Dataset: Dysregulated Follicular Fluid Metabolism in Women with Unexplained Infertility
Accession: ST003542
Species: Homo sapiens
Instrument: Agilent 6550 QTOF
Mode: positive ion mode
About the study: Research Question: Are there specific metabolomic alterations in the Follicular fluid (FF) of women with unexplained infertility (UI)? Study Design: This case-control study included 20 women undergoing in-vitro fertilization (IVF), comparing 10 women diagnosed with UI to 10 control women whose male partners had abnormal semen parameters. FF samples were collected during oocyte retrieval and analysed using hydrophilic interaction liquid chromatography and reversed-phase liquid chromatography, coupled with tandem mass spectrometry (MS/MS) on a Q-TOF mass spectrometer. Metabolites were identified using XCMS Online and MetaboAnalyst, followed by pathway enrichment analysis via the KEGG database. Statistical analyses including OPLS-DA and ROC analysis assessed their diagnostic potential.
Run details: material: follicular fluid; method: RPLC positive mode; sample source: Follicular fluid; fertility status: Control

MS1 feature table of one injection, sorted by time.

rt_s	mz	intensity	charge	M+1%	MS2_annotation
321	404.205	1.1e5	1	26	C22H30NO6+
321	409.160	7.6e4	1	22
321	333.186	4.4e4	1	15
321	267.121	2.5e4	1	17
321	121.064	2.4e4	1	10
321	300.215	2.1e4	1	20
321	274.200	2.0e4	-	-
321	425.133	1.1e4	1	25
325	238.099	4.5e6	1	13
325	125.015	9.4e5	1	7
325	207.056	3.0e5	1	11	C12H12ClO+
325	220.088	2.6e5	1	13
325	179.061	1.1e5	1	11	C11H12Cl+
325	624.269	1.0e5	1	37
325	128.062	5.8e4	-	-
325	115.054	4.4e4	-	-
325	165.010	3.9e4	-	-
325	152.026	3.4e4	1	20
325	163.031	3.2e4	-	-
325	308.184	2.5e4	1	24
325	153.069	2.4e4	-	-
325	189.046	2.4e4	-	-
325	165.045	2.2e4	-	-
325	347.166	1.7e4	-	-
325	129.068	1.5e4	-	-
325	152.062	1.3e4	-	-
325	103.054	1.3e4	-	-
325	167.006	1.2e4	-	-
325	151.030	1.2e4	-	-
325	154.076	1.1e4	-	-
332	340.258	4.2e5	1	18
332	243.182	1.2e5	2	33
332	362.239	9.2e4	1	19
332	485.355	6.8e4	1	26
332	246.241	5.4e4	1	14
332	332.241	3.9e4	1	22
332	385.315	3.2e4	-	-
332	521.331	2.9e4	1	30
332	322.247	2.4e4	-	-
332	302.194	1.8e4	-	-
332	331.208	1.6e4	-	-
332	363.197	1.5e4	-	-
332	361.181	1.2e4	-	-
335	286.216	8.5e5	1	20
335	248.220	3.3e4	-	-
335	311.184	3.1e4	1	20
335	218.153	2.5e4	-	-
335	312.214	1.5e4	-	-
335	477.228	1.4e4	-	-
340	388.252	6.1e4	1	17
340	393.207	5.5e4	1	14
340	225.090	4.6e4	1	17
340	371.225	3.6e4	1	21
340	377.212	2.0e4	1	17
340	585.370	2.0e4	-	-
340	295.189	1.6e4	1	20
340	356.240	1.5e4	1	24
340	197.095	1.4e4	-	-
340	219.173	1.4e4	-	-
340	372.256	1.4e4	-	-
343	302.231	6.1e4	1	15
347	158.153	4.6e5	1	10
347	314.231	2.1e5	1	19
347	122.096	3.4e4	-	-
347	430.241	3.4e4	-	-
347	391.227	1.6e4	-	-
347	197.152	1.2e4	-	-
347	235.131	1.2e4	1	19
347	107.048	1.1e4	-	-
351	613.347	5.6e4	1	38
351	294.159	3.5e4	1	20
354	393.284	1.4e6	1	21
354	395.231	3.0e4	2	49
354	275.173	1.2e4	1	19
354	358.249	1.1e4	-	-
354	293.184	1.1e4	-	-
358	376.259	1.1e7	1	31	C21H34N3O3+
358	421.315	4.9e6	1	24
358	398.240	7.2e5	1	24
358	751.508	5.0e5	1	48
358	407.299	2.3e5	1	21
358	773.489	1.9e5	1	45
358	432.277	6.6e4	-	-
358	768.533	4.0e4	1	46
358	437.232	3.9e4	1	21
358	292.200	3.5e4	1	26
358	415.251	2.9e4	-	-
358	389.248	2.8e4	-	-
358	367.266	2.3e4	-	-
358	582.855	2.2e4	2	77
358	140.106	2.2e4	-	-
358	207.606	2.1e4	2	23
358	414.212	1.9e4	-	-
362	435.330	4.9e4	1	28
365	279.092	1.5e5	1	17
365	328.246	2.2e4	1	22
369	453.341	1.6e5	1	23	C24H45N4O4+
369	316.246	1.4e5	-	-
369	475.322	1.1e5	-	-
369	228.231	1.7e4	-	-
369	300.198	1.6e4	2	37
373	481.259	4.1e4	-	-
373	459.277	3.2e4	-	-
373	410.217	2.8e4	1	21
373	565.279	2.1e4	-	-
373	560.323	1.9e4	-	-
373	182.189	1.6e4	-	-
373	340.248	1.4e4	1	24
373	209.152	1.4e4	1	17
373	471.303	1.4e4	-	-
373	504.333	1.3e4	-	-
373	455.276	1.2e4	1	27
376	331.225	1.2e6	1	21
376	347.219	3.5e4	1	21	C21H31O4+
376	184.168	3.3e4	-	-
376	353.207	2.7e4	1	26
376	287.199	1.2e4	-	-
376	384.770	1.1e4	2	56
379	333.238	6.6e4	1	19
379	291.193	1.7e4	-	-
383	289.214	2.8e4	1	22
383	330.261	2.7e4	-	-
387	460.267	1.2e6	1	28
387	415.210	5.4e5	1	25
387	274.273	2.1e5	1	16	C16H36NO2+
387	119.085	1.4e5	1	11
387	432.239	1.1e5	1	23
387	520.329	6.3e4	1	26
387	446.251	5.3e4	1	25
387	235.168	4.9e4	1	18	C15H23O2+
387	437.190	3.8e4	1	27
387	326.083	3.6e4	1	18	C18H13ClFN3 [M+H]+
387	604.349	3.0e4	-	-
387	525.284	2.9e4	-	-
387	503.302	2.2e4	-	-
387	392.252	2.0e4	-	-
387	135.080	1.3e4	-	-
387	463.299	1.2e4	1	32
387	474.281	1.2e4	1	33
387	281.137	1.2e4	1	17
387	437.309	1.1e4	-	-
387	358.257	1.1e4	1	28
387	230.246	1.1e4	1	17
391	448.230	1.9e4	1	29
394	286.142	4.6e5	1	15	Piperine, C17H19NO3 [M+H]+
394	342.262	7.0e4	1	19
394	249.184	3.7e4	1	20	C16H25O2+
394	113.963	2.9e4	-	-
394	399.323	2.9e4	1	27
394	566.423	2.6e4	-	-
394	329.210	2.0e4	1	26
394	588.405	1.9e4	-	-
394	130.978	1.8e4	-	-
394	201.053	1.7e4	1	14
394	158.973	1.5e4	-	-
398	387.189	7.7e4	1	20
398	311.199	5.4e4	1	21	C21H27O2+
398	343.293	4.4e4	-	-
398	240.231	2.7e4	1	19
401	313.214	8.1e4	-	-	C21H29O2+
401	564.355	4.9e4	1	24
401	648.375	2.5e4	-	-
401	653.330	1.5e4	-	-
401	370.198	1.3e4	1	25
404	295.204	1.8e4	1	25
404	314.222	1.7e4	-	-
408	362.302	2.3e4	-	-
411	317.245	6.8e5	1	17
411	288.288	2.6e5	1	15	C17H38NO2+
411	360.289	1.3e5	1	23
411	244.262	1.7e4	1	17
411	159.116	1.1e4	-	-
414	376.303	1.4e5	1	23
414	191.178	6.8e4	1	16
414	368.277	4.9e4	1	23
414	135.116	4.1e4	1	15	C10H15+
414	299.235	3.9e4	1	22
414	341.266	3.6e4	-	-
414	608.381	3.3e4	-	-
414	151.096	3.1e4	1	8
414	115.054	2.9e4	1	17
414	128.061	2.3e4	-	-
414	339.226	2.3e4	-	-
414	692.401	2.1e4	-	-
414	390.318	1.5e4	1	26
414	209.189	1.4e4	1	18
414	281.224	1.4e4	1	25
414	273.219	1.3e4	1	25
414	613.336	1.3e4	-	-
414	697.356	1.2e4	-	-
417	315.231	8.9e6	1	25	C21H31O2+
417	381.259	3.2e5	1	21
417	337.212	2.5e5	1	21
417	404.335	2.5e5	1	20
417	297.220	1.2e5	1	20	C21H29O+
417	629.452	8.5e4	1	43	C42H61O4+
417	109.064	3.6e4	1	9
417	457.223	2.7e4	1	35
417	253.214	1.5e4	1	18
417	608.266	1.4e4	-	-
417	631.258	1.3e4	1	41
417	474.203	1.1e4	1	33
420	609.278	3.6e6	1	34	Reserpine, C33H40N2O9 [M+H]+
420	344.278	4.9e4	1	22
420	667.234	2.7e4	1	33
420	145.100	1.1e4	1	16
424	736.427	1.6e4	-	-
427	607.260	1.7e4	-	-
427	652.407	1.7e4	-	-
427	473.318	1.4e4	-	-
433	301.140	8.0e5	1	15
433	579.289	8.5e4	1	31
433	425.284	3.5e4	1	25
433	448.359	2.7e4	1	30
433	163.038	2.4e4	1	10
433	139.039	1.2e4	-	-
433	438.130	1.1e4	1	26
433	153.055	1.1e4	-	-
436	149.023	1.2e6	1	7
436	279.158	4.5e5	1	15	C16H23O4+
436	205.085	1.9e5	1	12	C12H13O3+
436	121.028	1.2e5	1	7
436	420.329	3.2e4	-	-
436	449.323	1.3e4	-	-
440	324.215	4.6e5	1	18	C18H26O4 [M+NH4]+
440	312.157	2.7e4	1	23
440	355.261	2.3e4	-	-
440	310.200	1.4e4	-	-
440	373.271	1.3e4	-	-
440	431.274	1.1e4	-	-
446	472.302	2.2e4	-	-
446	471.304	2.2e4	-	-
446	450.320	1.3e4	1	29
446	345.240	1.2e4	1	32
450	478.386	1.2e5	1	30
450	414.298	7.6e4	-	-
450	432.311	3.7e4	-	-
450	512.331	2.5e4	1	26
453	455.310	6.2e4	1	30
453	433.324	1.1e4	-	-
456	412.285	2.1e4	-	-
456	447.307	2.0e4	1	35
460	370.293	1.3e5	1	23
460	358.292	2.2e4	-	-
463	255.082	2.0e4	1	20
463	394.291	1.8e4	-	-
463	338.224	1.5e4	-	-
467	302.303	2.7e4	1	19
467	445.292	2.4e4	1	34
471	143.001	3.3e4	-	-
471	395.292	1.7e4	-	-
478	357.277	9.5e4	1	25
478	356.277	2.2e4	-	-
478	371.323	2.2e4	-	-
478	268.262	1.3e4	-	-
478	269.189	1.2e4	1	24
478	606.365	1.2e4	-	-
482	396.308	2.4e4	-	-
482	279.229	2.1e4	1	22
486	271.204	5.9e4	1	19	C19H27O+
486	295.224	1.8e4	1	21
486	129.993	1.4e4	-	-
486	272.256	1.4e4	1	18
486	628.379	1.2e4	-	-
486	630.856	1.1e4	-	-
486	317.209	1.1e4	-	-
490	462.390	2.4e4	1	31
490	277.215	1.7e4	1	24
493	316.320	1.3e5	1	19
493	372.309	4.4e4	1	25
493	439.316	2.7e4	-	-
493	437.300	2.4e4	1	32
493	411.287	1.5e4	-	-
493	383.328	1.4e4	1	34
493	102.127	1.4e4	-	-
493	381.312	1.3e4	1	35
497	468.306	3.5e5	1	22	LPC 14:0, C22H46NO7P [M+H]+
497	399.324	7.2e4	1	25	C27H43O2+
497	397.308	4.5e4	-	-	C27H41O2+
497	429.297	2.6e4	1	34
497	490.287	2.3e4	1	27
497	253.194	1.6e4	1	25
505	413.303	1.1e5	1	28	C27H41O3+
505	443.277	4.3e4	1	30
505	458.358	2.2e4	1	32
505	441.369	1.7e4	-	-
508	415.318	1.3e5	1	25	C27H43O3+
508	516.303	4.0e4	1	27
508	504.437	3.6e4	1	31
508	460.375	3.3e4	1	30
508	512.331	2.0e4	-	-
508	476.370	1.8e4	1	35
508	242.283	1.7e4	1	16
508	583.209	1.6e4	1	34
508	344.313	1.6e4	1	21
508	260.236	1.3e4	1	26
508	700.219	1.2e4	-	-
511	494.322	7.7e5	1	23
511	478.290	8.5e4	1	24
511	398.323	7.3e4	-	-
511	431.313	5.9e4	-	-
511	726.234	4.4e4	1	31
511	417.333	2.5e4	1	31
511	703.158	1.9e4	1	32
511	730.229	1.2e4	-	-
511	337.272	1.2e4	1	27
511	500.272	1.1e4	-	-
511	441.331	1.1e4	-	-
514	482.322	3.0e5	1	22
514	104.107	9.9e4	1	6
514	609.225	6.2e4	1	35
514	502.291	3.4e4	1	29
514	504.303	1.5e4	1	26
514	425.373	1.2e4	1	31
514	704.231	1.1e4	1	37
514	600.275	1.1e4	-	-
518	542.319	3.6e5	1	27
518	566.318	4.9e4	1	31
518	228.231	2.9e4	1	13
518	454.290	2.8e4	-	-	C21H45NO7P+
518	279.646	2.8e4	-	-
518	539.310	1.7e4	2	54
518	558.291	1.7e4	1	40
518	330.334	1.2e4	1	25
521	520.338	8.3e6	1	30	LPC 18:2, C26H50NO7P [M+H]+
521	544.337	1.6e6	1	29	LPC 20:4, C28H50NO7P [M+H]+
521	585.224	2.9e4	1	38
521	304.298	2.7e4	1	25
521	786.974	1.3e4	2	93
524	568.336	1.4e5	1	28
524	502.325	5.9e4	1	26
524	424.340	4.9e4	1	28
524	527.311	2.6e4	2	55
524	989.649	2.4e4	1	54
524	508.336	2.3e4	1	31
524	774.974	1.7e4	2	76
524	977.650	1.5e4	1	51
524	535.295	1.5e4	-	-
528	184.072	1.9e5	1	5	C5H15NO4P+
533	267.646	3.2e4	2	30
540	991.668	2.8e6	1	53
545	496.341	1.3e7	1	40	LPC 16:0, C24H50NO7P [M+H]+
545	478.327	3.0e5	1	24	C24H49NO6P+
545	515.310	4.2e4	2	56
545	762.974	2.3e4	2	82
545	999.653	1.1e4	-	-
547	975.669	2.4e4	1	50
552	400.339	7.7e4	1	26
552	977.683	2.4e4	1	44
552	775.980	1.2e4	2	83
556	522.353	4.4e6	1	27	LPC 18:1, C26H52NO7P [M+H]+
556	518.319	7.5e5	1	26	LPC 16:0, C24H50NO7P [M+Na]+
556	570.351	7.1e4	1	31
556	504.340	5.2e4	1	32
556	459.245	3.3e4	1	25
556	534.292	3.0e4	-	-
556	528.320	1.8e4	2	56
556	242.246	1.1e4	-	-
558	482.358	3.6e5	1	23	LPC O-16:0, C24H52NO6P [M+H]+
558	480.342	2.9e5	1	24	C24H51NO6P+
558	426.355	1.1e5	1	29
558	399.323	5.3e4	-	-
562	510.353	3.8e5	1	24
562	315.230	3.6e5	1	19
562	572.366	5.7e4	1	29	LPC 22:4, C30H54NO7P [M+H]+
562	609.276	4.0e4	1	33	C33H41N2O9+
562	270.277	1.9e4	1	20
562	317.243	1.7e4	1	20
562	415.317	1.5e4	1	26
562	337.212	1.4e4	1	23
562	413.303	1.3e4	1	38
562	301.139	1.2e4	1	17
565	256.262	3.5e5	1	17
565	508.373	2.2e5	1	25
565	548.366	1.3e5	1	28
565	532.334	2.3e4	1	32
565	530.352	1.5e4	1	42
565	529.326	1.1e4	2	53
567	397.307	5.2e4	1	27
567	536.364	1.1e4	1	37
573	506.356	5.4e4	1	37
577	524.369	7.5e6	1	29	LPC 18:0, C26H54NO7P [M+H]+
577	546.351	5.9e5	1	26	C26H54NNaO7P+
577	562.322	2.3e4	1	32
577	613.254	1.9e4	1	38
577	428.368	1.3e4	-	-
577	543.338	1.2e4	2	54
580	487.275	1.6e4	1	23
584	550.382	6.0e4	1	30	C28H57NO7P+
584	310.308	2.3e4	1	23
584	440.406	1.2e4	1	34
594	510.388	3.7e4	1	31	LPC O-18:0, C26H56NO6P [M+H]+
594	540.423	3.0e4	1	34
594	298.308	2.3e4	1	20
594	405.369	2.3e4	-	-
594	538.384	2.2e4	1	33
594	326.339	1.8e4	1	26
594	535.394	1.2e4	-	-
598	284.293	2.9e5	1	16
598	391.281	3.9e4	1	22
